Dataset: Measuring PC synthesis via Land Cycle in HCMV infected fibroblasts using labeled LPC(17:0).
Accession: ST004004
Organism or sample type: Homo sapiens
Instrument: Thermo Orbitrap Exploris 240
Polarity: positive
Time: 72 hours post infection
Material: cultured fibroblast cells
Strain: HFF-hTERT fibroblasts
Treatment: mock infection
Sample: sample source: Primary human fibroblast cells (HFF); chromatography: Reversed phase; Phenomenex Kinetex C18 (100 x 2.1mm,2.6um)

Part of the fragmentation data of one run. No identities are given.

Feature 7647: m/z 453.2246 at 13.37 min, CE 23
mz_values = { 453.2246, 155.1428, 183.1744, 81.0699, 95.0855, 109.1011, 89.0597, 193.0110, 156.0926, 89.9680, 270.8822, 378.2577, 88.0518, 260.9975 };
intensity_values = { 100, 7, 5, 5, 5, 4, 4, 4, 4, 4, 4, 3, 3, 3 };

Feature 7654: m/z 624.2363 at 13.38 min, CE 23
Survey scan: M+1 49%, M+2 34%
mz_values = { 295.1041, 369.1237, 404.3711, 358.0078, 178.1218, 448.4214 };
intensity_values = { 100, 90, 73, 63, 62, 61 };

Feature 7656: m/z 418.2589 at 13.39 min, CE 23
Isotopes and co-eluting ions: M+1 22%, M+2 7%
mz_values = { 418.2588, 114.0040, 366.4541, 83.0080, 81.1018 };
intensity_values = { 100, 67, 66, 65, 62 };

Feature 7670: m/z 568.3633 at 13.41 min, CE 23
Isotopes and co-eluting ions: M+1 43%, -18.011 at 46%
mz_values = { 483.2711, 270.0869, 118.8704, 112.9539, 81.9010 };
intensity_values = { 100, 48, 43, 41, 40 };

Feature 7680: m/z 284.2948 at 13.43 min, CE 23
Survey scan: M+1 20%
mz_values = { 284.2944 };
intensity_values = { 100 };

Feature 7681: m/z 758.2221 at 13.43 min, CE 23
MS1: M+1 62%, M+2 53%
mz_values = { 299.0616, 429.0889, 503.1069, 281.0510, 415.0363, 359.0287, 355.0702, 239.0952, 221.0844, 149.0450, 167.0557, 341.0188, 225.0429, 758.2220, 184.0736, 295.1023, 369.1221, 88.9352, 252.3012, 313.1135, 546.5222, 212.8058, 342.9759, 532.7366, 540.2703, 342.0920, 462.3325, 378.1382, 386.8734 };
intensity_values = { 100, 62, 62, 38, 37, 35, 34, 21, 17, 13, 11, 11, 10, 8, 8, 6, 4, 3, 3, 3, 3, 3, 3, 3, 3, 3, 3, 3, 3 };

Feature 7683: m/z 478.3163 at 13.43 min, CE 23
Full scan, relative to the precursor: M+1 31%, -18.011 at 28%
mz_values = { 128.0549, 74.9467, 300.6972, 216.7806, 90.0274 };
intensity_values = { 100, 85, 81, 79, 75 };

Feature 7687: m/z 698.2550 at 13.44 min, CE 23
mz_values = { 102.1277, 295.1031, 369.1219, 239.0952, 509.4546, 221.0851, 537.4888, 397.3318, 313.1143, 568.6373, 481.4255, 374.3066, 350.9639, 110.9629, 196.1256, 325.9571, 78.9017 };
intensity_values = { 100, 55, 46, 46, 34, 27, 25, 22, 18, 16, 16, 15, 15, 13, 13, 13, 13 };

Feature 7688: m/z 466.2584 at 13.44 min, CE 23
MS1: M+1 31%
mz_values = { 428.1324, 166.8469, 50.9735, 96.0616, 135.9369, 307.9799, 251.9324, 69.0874, 275.3248, 295.9794 };
intensity_values = { 100, 73, 72, 70, 68, 68, 66, 63, 63, 61 };

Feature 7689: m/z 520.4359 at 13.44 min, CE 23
mz_values = { 87.8655, 483.8817, 204.2539 };
intensity_values = { 100, 98, 90 };

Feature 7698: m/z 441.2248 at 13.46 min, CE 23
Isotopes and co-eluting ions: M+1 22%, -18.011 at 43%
mz_values = { 441.2244, 64.9774 };
intensity_values = { 100, 1 };

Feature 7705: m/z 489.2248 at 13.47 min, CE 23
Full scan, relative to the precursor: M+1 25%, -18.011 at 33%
mz_values = { 489.2253, 433.2495, 418.9956, 71.9578 };
intensity_values = { 100, 2, 1, 1 };

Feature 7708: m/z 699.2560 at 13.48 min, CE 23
mz_values = { 102.1277, 509.4578, 397.3317, 295.1037, 481.4250, 296.1040, 221.0841, 537.4864, 239.0951, 439.9138 };
intensity_values = { 100, 37, 31, 22, 21, 16, 15, 15, 15, 12 };

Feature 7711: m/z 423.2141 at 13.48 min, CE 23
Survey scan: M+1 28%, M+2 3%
mz_values = { 423.2140, 89.0597, 75.0631, 77.9738, 180.9988 };
intensity_values = { 100, 3, 1, 1, 1 };

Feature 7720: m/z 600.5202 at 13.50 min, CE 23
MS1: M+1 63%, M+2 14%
mz_values = { 118.0943, 103.9873, 68.0589, 473.9268, 115.8606 };
intensity_values = { 100, 97, 93, 93, 88 };

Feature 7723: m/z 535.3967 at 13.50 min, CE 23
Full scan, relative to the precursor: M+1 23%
mz_values = { 535.3963, 299.0611, 415.0359, 281.0511, 169.8654, 72.1057, 434.9199, 83.9330, 62.0087, 416.3773, 86.9900, 337.2254 };
intensity_values = { 100, 4, 3, 2, 1, 1, 1, 1, 1, 1, 1, 1 };

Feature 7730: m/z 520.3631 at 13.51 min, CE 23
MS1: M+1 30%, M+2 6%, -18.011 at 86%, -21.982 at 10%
mz_values = { 212.0966, 234.2909, 89.0364, 370.4415, 188.9292, 96.8577, 147.9667, 469.8294 };
intensity_values = { 100, 99, 96, 91, 91, 89, 88, 86 };

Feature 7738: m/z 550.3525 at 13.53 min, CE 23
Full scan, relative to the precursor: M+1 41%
mz_values = { 437.1260, 151.1895, 407.6812, 127.9041, 474.2823, 456.9659, 71.9659 };
intensity_values = { 100, 95, 92, 89, 83, 81, 74 };

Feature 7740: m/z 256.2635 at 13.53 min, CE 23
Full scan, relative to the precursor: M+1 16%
mz_values = { 256.2631, 256.1859 };
intensity_values = { 100, 1 };

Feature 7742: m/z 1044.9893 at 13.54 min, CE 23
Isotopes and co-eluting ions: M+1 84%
mz_values = { 202.0655, 404.9164, 936.1606, 520.8163, 914.7004, 118.9977, 121.9718, 113.0673, 520.7592, 663.4927, 141.1319 };
intensity_values = { 100, 61, 60, 58, 56, 55, 54, 54, 53, 53, 46 };

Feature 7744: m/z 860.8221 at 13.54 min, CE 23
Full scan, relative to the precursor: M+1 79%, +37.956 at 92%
mz_values = { 102.1276, 551.1774, 214.2652, 711.3948 };
intensity_values = { 100, 25, 23, 22 };

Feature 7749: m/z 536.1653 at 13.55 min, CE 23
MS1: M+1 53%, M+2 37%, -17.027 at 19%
mz_values = { 299.0620, 281.0516, 415.0362, 503.1076, 359.0294, 149.0444, 179.0092, 197.9259, 369.7523, 355.7605, 217.8781, 416.9977, 139.9639, 65.0518 };
intensity_values = { 100, 59, 50, 48, 31, 27, 25, 25, 25, 25, 24, 24, 24, 22 };

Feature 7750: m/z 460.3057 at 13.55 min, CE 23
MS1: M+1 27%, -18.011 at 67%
mz_values = { 460.3077, 147.1198, 212.9071, 59.0659, 96.9838 };
intensity_values = { 100, 78, 78, 78, 76 };

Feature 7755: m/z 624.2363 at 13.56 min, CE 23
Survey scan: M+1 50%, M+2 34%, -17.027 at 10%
mz_values = { 295.1028, 239.0955, 369.1228, 586.8535, 442.3335, 76.0792, 76.0658, 323.7560, 370.7831, 336.7468 };
intensity_values = { 100, 91, 79, 67, 63, 61, 57, 53, 53, 52 };

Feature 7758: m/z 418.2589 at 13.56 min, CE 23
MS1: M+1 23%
mz_values = { 418.2585, 143.8481, 123.1390, 271.7445, 376.7184, 110.1226 };
intensity_values = { 100, 62, 61, 57, 54, 54 };

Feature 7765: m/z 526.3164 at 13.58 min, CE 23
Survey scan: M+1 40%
mz_values = { 441.2238, 327.2018, 133.0855, 65.0023, 369.9546, 114.9359, 117.8668, 108.0710, 140.8758, 195.1366 };
intensity_values = { 100, 77, 36, 29, 26, 26, 25, 25, 24, 23 };

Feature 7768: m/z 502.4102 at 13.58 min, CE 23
mz_values = { 299.0616, 415.0365, 149.0453, 281.0506, 160.1509, 58.9757 };
intensity_values = { 100, 83, 39, 35, 26, 25 };

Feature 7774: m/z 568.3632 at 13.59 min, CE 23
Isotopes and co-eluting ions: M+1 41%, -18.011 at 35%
mz_values = { 483.2718, 122.1544, 331.0607, 84.9652, 251.2266, 335.9422, 191.0031, 65.9937, 164.8363 };
intensity_values = { 100, 38, 34, 34, 32, 32, 31, 31, 29 };

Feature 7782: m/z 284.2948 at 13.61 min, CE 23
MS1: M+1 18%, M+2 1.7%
mz_values = { 284.2946 };
intensity_values = { 100 };

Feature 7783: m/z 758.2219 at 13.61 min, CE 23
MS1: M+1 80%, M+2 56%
mz_values = { 299.0617, 429.0883, 503.1070, 281.0512, 355.0700, 415.0365, 359.0288, 239.0952, 221.0845, 341.0171, 167.0558, 149.0450, 295.1032, 758.2195, 225.0433, 184.0741, 430.0877, 563.0720, 412.2610, 213.2480, 382.8229, 641.5791, 174.7850, 375.3687 };
intensity_values = { 100, 53, 43, 37, 36, 35, 31, 15, 15, 14, 10, 8, 7, 7, 7, 5, 3, 3, 3, 3, 2, 2, 2, 2 };

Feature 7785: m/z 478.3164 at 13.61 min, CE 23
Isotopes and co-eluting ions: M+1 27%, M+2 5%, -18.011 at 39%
mz_values = { 112.0554, 428.9510, 64.2190, 121.5948, 131.6955, 104.1932, 295.1963, 109.7940, 64.4029 };
intensity_values = { 100, 100, 99, 96, 91, 86, 85, 84, 83 };

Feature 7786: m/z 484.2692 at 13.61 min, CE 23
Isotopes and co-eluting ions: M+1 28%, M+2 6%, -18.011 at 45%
mz_values = { 484.2742, 399.1776, 133.0859, 467.3578, 107.9668, 170.0800, 105.1189, 225.2352, 101.0769, 142.8279 };
intensity_values = { 100, 27, 17, 13, 9, 6, 6, 5, 5, 5 };

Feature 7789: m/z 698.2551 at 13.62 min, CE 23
mz_values = { 295.1029, 102.1277, 239.0951, 369.1219, 221.0843, 509.4576, 537.4880, 397.3332, 225.0427, 425.3659, 681.8734, 130.8900, 118.0080 };
intensity_values = { 100, 97, 82, 68, 51, 46, 31, 30, 27, 25, 24, 23, 22 };

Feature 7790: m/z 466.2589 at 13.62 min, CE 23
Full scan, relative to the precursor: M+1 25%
mz_values = { 409.0262, 73.9915, 51.0677, 330.3724, 210.9064, 212.2202, 59.0356, 74.1056, 66.0330, 175.8387 };
intensity_values = { 100, 100, 96, 96, 96, 91, 91, 83, 82, 79 };

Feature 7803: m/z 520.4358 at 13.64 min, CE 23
mz_values = { 388.3066, 431.7952, 324.8607, 420.1375, 338.2427, 115.0823, 332.6581 };
intensity_values = { 100, 100, 97, 96, 95, 92, 88 };

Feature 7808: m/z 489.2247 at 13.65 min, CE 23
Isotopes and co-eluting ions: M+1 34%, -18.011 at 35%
mz_values = { 489.2251, 433.2517, 377.1872, 458.9532, 222.1389, 188.8756, 166.0523, 215.1994, 153.9423, 212.1740 };
intensity_values = { 100, 2, 1, 1, 1, 1, 1, 1, 1, 1 };

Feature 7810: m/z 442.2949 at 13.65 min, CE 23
mz_values = { 442.2955, 193.9925, 146.9961, 317.7598, 203.0705, 126.0964, 127.0796, 136.0560 };
intensity_values = { 100, 19, 16, 15, 14, 14, 14, 14 };

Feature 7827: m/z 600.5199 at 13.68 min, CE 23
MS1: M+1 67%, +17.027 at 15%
mz_values = { 202.0657, 188.0500, 488.5798, 539.2325, 155.8043, 164.9148, 133.0357 };
intensity_values = { 100, 80, 73, 72, 69, 69, 64 };

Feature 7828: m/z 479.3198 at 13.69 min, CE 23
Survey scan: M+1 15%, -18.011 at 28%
mz_values = { 382.8706, 356.2792, 111.0995, 86.9536, 223.8470 };
intensity_values = { 100, 100, 97, 87, 82 };

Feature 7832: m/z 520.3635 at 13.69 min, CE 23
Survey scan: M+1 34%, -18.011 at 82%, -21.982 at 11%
mz_values = { 300.0616, 377.3284, 332.7097, 302.8902, 72.0888, 95.8666, 113.0103, 128.9113, 214.0980, 397.9225 };
intensity_values = { 100, 73, 68, 68, 67, 66, 65, 65, 63, 63 };
